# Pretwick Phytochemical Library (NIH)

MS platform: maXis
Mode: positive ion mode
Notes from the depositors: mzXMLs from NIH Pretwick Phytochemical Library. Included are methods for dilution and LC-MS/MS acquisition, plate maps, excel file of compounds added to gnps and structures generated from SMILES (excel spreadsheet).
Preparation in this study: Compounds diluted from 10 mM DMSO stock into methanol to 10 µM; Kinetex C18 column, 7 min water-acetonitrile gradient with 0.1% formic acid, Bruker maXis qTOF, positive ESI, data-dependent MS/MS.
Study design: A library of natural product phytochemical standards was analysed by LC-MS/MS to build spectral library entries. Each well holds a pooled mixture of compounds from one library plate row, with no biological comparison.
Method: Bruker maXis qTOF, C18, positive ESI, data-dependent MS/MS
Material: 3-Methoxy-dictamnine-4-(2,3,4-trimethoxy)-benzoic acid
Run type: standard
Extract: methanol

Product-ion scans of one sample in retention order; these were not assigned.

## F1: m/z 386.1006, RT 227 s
101.897 40
133.034 44
163.077 100
165.090 47
189.088 71
192.098 41
194.080 85
196.131 42
199.091 42
205.101 38

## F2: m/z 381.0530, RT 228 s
146.063 5
148.051 10
160.052 4
160.077 6
163.075 27
191.070 100
191.117 5
192.073 12
193.077 3
217.096 6

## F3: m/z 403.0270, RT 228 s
119.927 49
138.035 36
166.217 35
192.098 71
212.089 100
230.111 35
314.377 43
355.211 36
393.846 48
396.869 46

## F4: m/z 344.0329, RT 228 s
125.059 10
148.046 10
148.077 16
150.063 8
159.064 9
161.084 8
176.070 47
177.076 33
192.101 100
193.108 15

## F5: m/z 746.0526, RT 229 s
208.090 5
284.039 5
324.336 5
388.157 5
392.859 4
403.162 100
403.216 5
404.164 42
405.167 13
406.152 6

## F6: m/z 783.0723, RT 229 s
189.156 9
269.159 11
295.124 9
298.106 10
359.337 10
388.127 11
403.162 100
404.163 31
485.781 12
574.218 9

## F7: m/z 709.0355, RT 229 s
175.035 34
214.084 100
215.093 29
332.095 25
346.836 32
365.137 42
401.885 25
416.958 35
498.994 23
534.919 27

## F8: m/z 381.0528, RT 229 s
132.057 4
146.061 3
147.045 3
148.052 10
160.052 2
163.075 20
176.048 3
191.070 100
192.073 10
217.098 3

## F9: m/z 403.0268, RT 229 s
140.921 49
175.035 51
192.098 100
195.113 49
212.092 45
222.147 46
313.098 45
359.130 51
360.115 47
373.113 51

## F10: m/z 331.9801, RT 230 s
204.078 76
218.093 67
244.081 70
274.088 60
275.097 79
280.312 65
302.084 57
317.070 100
318.071 64
330.129 57

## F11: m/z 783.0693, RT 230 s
156.993 54
205.132 27
214.021 28
403.159 100
404.163 79
404.188 39
441.311 27
544.936 25
573.441 28
657.723 27

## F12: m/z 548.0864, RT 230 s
115.959 37
178.116 42
205.127 100
214.094 52
214.959 28
232.096 41
420.155 55
472.745 43
516.290 41
545.949 28
